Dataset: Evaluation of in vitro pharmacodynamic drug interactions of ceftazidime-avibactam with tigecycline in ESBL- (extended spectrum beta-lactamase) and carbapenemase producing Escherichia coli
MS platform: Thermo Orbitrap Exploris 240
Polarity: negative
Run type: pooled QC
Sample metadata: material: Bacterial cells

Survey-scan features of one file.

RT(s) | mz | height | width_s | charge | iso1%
86 | 292.132 | 9.1e4 | 11 | - | -
86 | 453.251 | 8.9e4 | 5 | - | -
86 | 257.116 | 8.8e4 | 16 | - | -
87 | 277.184 | 2.0e6 | 13 | 1 | 16
87 | 201.113 | 5.6e5 | 3 | - | -
87 | 672.455 | 3.9e5 | 21 | - | -
87 | 375.180 | 3.3e5 | 6 | - | -
87 | 309.153 | 2.2e5 | 11 | - | -
87 | 660.957 | 1.6e5 | 16 | - | -
87 | 156.002 | 1.6e5 | 21 | - | -
87 | 708.985 | 9.8e4 | 7 | - | -
87 | 245.140 | 9.1e4 | 9 | - | -
87 | 116.929 | 2.0e6 | 9 | - | -
87 | 220.147 | 9.2e5 | 6 | 1 | 15
87 | 701.995 | 3.4e5 | 21 | - | -
87 | 108.057 | 2.5e5 | 9 | - | -
87 | 674.971 | 2.2e5 | 17 | - | -
87 | 73.295 | 1.6e5 | 4 | - | -
87 | 187.082 | 1.3e5 | 17 | - | -
87 | 254.116 | 1.3e5 | 17 | - | -
87 | 374.209 | 1.2e5 | 7 | - | -
87 | 242.105 | 1.1e5 | 12 | - | -
87 | 693.980 | 1.1e5 | 9 | - | -
87 | 427.186 | 1.1e5 | 4 | - | -
87 | 182.989 | 1.1e5 | 19 | - | -
87 | 217.085 | 1.1e5 | 17 | - | -
87 | 337.185 | 1.1e5 | 11 | - | -
87 | 257.213 | 1.1e5 | 4 | - | -
88 | 587.359 | 1.7e6 | 4 | 1 | 42
88 | 311.187 | 1.4e6 | 7 | 1 | 17
88 | 99.020 | 1.2e6 | 4 | - | -
88 | 67.030 | 8.9e5 | 12 | - | -
88 | 90.010 | 8.3e5 | 4 | - | -
88 | 329.153 | 7.0e5 | 5 | 1 | 24
88 | 108.020 | 6.8e5 | 4 | - | -
88 | 100.999 | 6.4e5 | 4 | - | -
88 | 467.141 | 3.5e5 | 7 | - | -
88 | 271.228 | 2.8e5 | 11 | - | -
88 | 356.172 | 2.8e5 | 4 | - | -
88 | 431.211 | 2.3e5 | 6 | - | -
88 | 499.237 | 2.2e5 | 6 | - | -
88 | 688.985 | 2.0e5 | 12 | - | -
88 | 75.009 | 2.0e5 | 16 | - | -
88 | 119.036 | 1.9e5 | 17 | - | -
88 | 323.169 | 1.8e5 | 12 | - | -
88 | 86.025 | 1.6e5 | 17 | - | -
88 | 233.155 | 1.3e5 | 9 | - | -
88 | 84.009 | 1.2e5 | 3 | - | -
88 | 225.150 | 1.1e5 | 9 | - | -
88 | 339.164 | 1.1e5 | 7 | - | -
88 | 391.153 | 1.0e5 | 6 | - | -
88 | 197.155 | 1.0e5 | 9 | - | -
89 | 133.052 | 1.7e6 | 6 | - | -
89 | 309.171 | 1.6e6 | 6 | 1 | 18
89 | 68.014 | 1.0e6 | 4 | - | -
89 | 69.010 | 7.7e5 | 10 | - | -
89 | 673.463 | 7.4e5 | 21 | 1 | 56
89 | 191.108 | 2.7e5 | 4 | - | -
89 | 93.010 | 2.3e5 | 4 | - | -
89 | 685.965 | 2.2e5 | 22 | - | -
89 | 199.134 | 2.1e5 | 17 | - | -
89 | 142.041 | 1.8e5 | 11 | - | -
89 | 146.073 | 1.8e5 | 13 | - | -
89 | 165.078 | 1.6e5 | 14 | - | -
89 | 121.028 | 1.5e5 | 21 | - | -
89 | 74.025 | 1.4e5 | 18 | - | -
89 | 235.122 | 1.3e5 | 36 | - | -
89 | 307.159 | 1.1e5 | 12 | - | -
89 | 283.138 | 1.0e5 | 4 | - | -
89 | 140.047 | 9.9e4 | 3 | - | -
89 | 64.019 | 9.5e4 | 6 | - | -
89 | 66.010 | 1.4e6 | 4 | - | -
89 | 114.936 | 1.3e6 | 3 | - | -
89 | 116.935 | 6.1e5 | 4 | - | -
89 | 187.063 | 2.5e5 | 7 | - | -
89 | 160.063 | 2.5e5 | 7 | - | -
89 | 161.047 | 2.3e5 | 15 | - | -
89 | 148.063 | 1.8e5 | 12 | - | -
89 | 191.058 | 1.2e5 | 22 | - | -
89 | 150.031 | 1.1e5 | 14 | - | -
89 | 88.004 | 1.1e5 | 19 | - | -
89 | 63.993 | 9.1e4 | 19 | - | -
90 | 159.068 | 9.3e5 | 9 | 1 | 8
90 | 173.084 | 4.4e5 | 17 | - | -
90 | 202.074 | 3.7e5 | 8 | - | -
90 | 188.094 | 3.2e5 | 17 | - | -
90 | 278.116 | 1.9e5 | 18 | - | -
90 | 156.057 | 1.9e5 | 9 | - | -
90 | 280.132 | 1.1e5 | 15 | - | -
90 | 176.094 | 1.0e5 | 17 | - | -
91 | 687.980 | 8.2e5 | 21 | - | -
91 | 700.988 | 7.8e5 | 21 | - | -
91 | 713.495 | 4.3e5 | 22 | 2 | 66
91 | 270.208 | 1.4e5 | 5 | - | -
91 | 229.156 | 1.1e5 | 4 | - | -
91 | 325.148 | 8.9e4 | 11 | - | -
91 | 60.017 | 2.2e6 | 2 | - | -
91 | 101.061 | 2.0e6 | 5 | - | -
91 | 249.113 | 1.9e6 | 5 | 1 | 14
91 | 775.540 | 8.7e5 | 8 | 1 | 35
91 | 686.972 | 6.9e5 | 21 | - | -
91 | 79.944 | 5.4e5 | 2 | - | -
91 | 699.479 | 3.8e5 | 21 | 2 | 91
91 | 205.160 | 2.2e5 | 23 | - | -
91 | 295.138 | 2.2e5 | 9 | - | -
91 | 295.155 | 1.5e5 | 9 | - | -
91 | 114.934 | 1.4e5 | 21 | - | -
91 | 727.510 | 1.2e5 | 14 | - | -
92 | 243.197 | 3.0e5 | 6 | - | -
92 | 83.170 | 1.8e5 | 4 | - | -
92 | 165.042 | 1.2e5 | 4 | - | -
92 | 141.092 | 1.2e5 | 4 | - | -
92 | 298.130 | 1.0e5 | 23 | - | -
92 | 185.047 | 9.1e4 | 5 | - | -
92 | 236.097 | 8.6e5 | 6 | 1 | 10
92 | 83.058 | 6.7e5 | 4 | - | -
92 | 787.549 | 5.2e5 | 5 | 1 | 38
92 | 158.047 | 3.7e5 | 6 | - | -
92 | 239.129 | 3.7e5 | 12 | - | -
92 | 771.518 | 2.9e5 | 6 | 1 | 50
92 | 85.949 | 1.7e5 | 4 | - | -
92 | 241.181 | 1.3e5 | 12 | - | -
92 | 227.069 | 1.1e5 | 5 | - | -
92 | 291.164 | 1.1e5 | 8 | - | -
93 | 761.533 | 2.1e6 | 7 | 1 | 47
93 | 691.455 | 1.8e6 | 6 | 1 | 48
93 | 255.124 | 1.2e6 | 6 | 1 | 13
93 | 759.518 | 1.1e6 | 7 | 1 | 53
93 | 79.944 | 7.8e5 | 3 | - | -
93 | 705.471 | 7.1e5 | 5 | 1 | 38
93 | 185.119 | 6.6e5 | 7 | - | -
93 | 673.965 | 5.1e5 | 21 | - | -
93 | 731.487 | 4.1e5 | 5 | 1 | 62
93 | 98.025 | 3.6e5 | 4 | - | -
93 | 715.003 | 3.4e5 | 19 | - | -
93 | 215.165 | 2.8e5 | 7 | - | -
93 | 355.195 | 2.6e5 | 6 | - | -
93 | 277.145 | 2.5e5 | 6 | - | -
93 | 82.835 | 2.3e5 | 4 | - | -
93 | 279.160 | 2.1e5 | 9 | - | -
93 | 743.487 | 2.1e5 | 4 | 1 | 43
93 | 80.055 | 2.0e5 | 5 | - | -
93 | 87.009 | 1.6e5 | 24 | - | -
93 | 195.139 | 1.5e5 | 9 | - | -
93 | 96.009 | 1.5e5 | 17 | - | -
93 | 81.501 | 9.2e4 | 3 | - | -
94 | 717.471 | 1.9e6 | 6 | 1 | 51
94 | 201.000 | 1.2e6 | 3 | - | -
94 | 707.487 | 5.0e5 | 5 | 1 | 35
94 | 341.180 | 4.7e5 | 4 | - | -
94 | 845.657 | 4.0e5 | 4 | - | -
94 | 789.528 | 4.0e5 | 4 | 1 | 49
94 | 273.135 | 3.7e5 | 4 | - | -
94 | 846.661 | 3.5e5 | 4 | 1 | 24
94 | 202.997 | 3.3e5 | 3 | - | -
94 | 645.450 | 3.0e5 | 3 | - | -
94 | 327.164 | 6.5e5 | 3 | - | -
94 | 763.512 | 6.1e5 | 4 | 1 | 45
94 | 665.440 | 5.4e5 | 6 | 1 | 40
94 | 307.195 | 5.2e5 | 2 | - | -
94 | 735.482 | 4.5e5 | 3 | 1 | 47
94 | 761.498 | 3.4e5 | 4 | 1 | 48
94 | 285.134 | 3.4e5 | 3 | - | -
94 | 117.021 | 2.5e5 | 6 | - | -
94 | 72.993 | 2.3e5 | 20 | - | -
94 | 155.037 | 1.9e5 | 16 | - | -
94 | 241.054 | 1.7e5 | 3 | - | -
94 | 160.052 | 1.6e5 | 23 | - | -
94 | 119.025 | 1.2e5 | 10 | - | -
95 | 209.155 | 2.4e6 | 4 | 1 | 11
95 | 92.026 | 2.3e6 | 3 | - | -
95 | 112.986 | 2.2e6 | 2 | - | -
95 | 91.030 | 2.1e6 | 4 | - | -
95 | 133.052 | 2.0e6 | 2 | - | -
95 | 269.140 | 2.0e6 | 3 | 1 | 14
95 | 728.523 | 1.7e6 | 3 | 1 | 48
95 | 181.018 | 1.7e6 | 2 | - | -
95 | 130.041 | 1.7e6 | 2 | - | -
95 | 118.041 | 1.5e6 | 2 | - | -
95 | 124.052 | 1.3e6 | 4 | - | -
95 | 132.057 | 1.3e6 | 4 | - | -
95 | 120.057 | 1.2e6 | 4 | - | -
95 | 116.935 | 1.2e6 | 2 | - | -
95 | 700.487 | 1.1e6 | 22 | 1 | 67
95 | 459.206 | 1.1e6 | 2 | - | -
95 | 76.500 | 1.0e6 | 2 | - | -
95 | 730.540 | 1.0e6 | 3 | 1 | 54
95 | 122.036 | 9.8e5 | 2 | - | -
95 | 674.477 | 9.6e5 | 2 | 1 | 38
95 | 266.075 | 9.5e5 | 3 | - | -
95 | 147.068 | 9.4e5 | 3 | - | -
95 | 65.999 | 9.4e5 | 3 | - | -
95 | 82.041 | 9.2e5 | 6 | - | -
95 | 634.445 | 9.1e5 | 3 | 1 | 46
95 | 99.020 | 8.2e5 | 2 | - | -
95 | 90.010 | 7.3e5 | 4 | - | -
95 | 676.492 | 6.9e5 | 2 | 1 | 48
95 | 104.026 | 6.5e5 | 3 | - | -
95 | 136.052 | 6.3e5 | 4 | - | -
95 | 134.036 | 6.3e5 | 6 | - | -
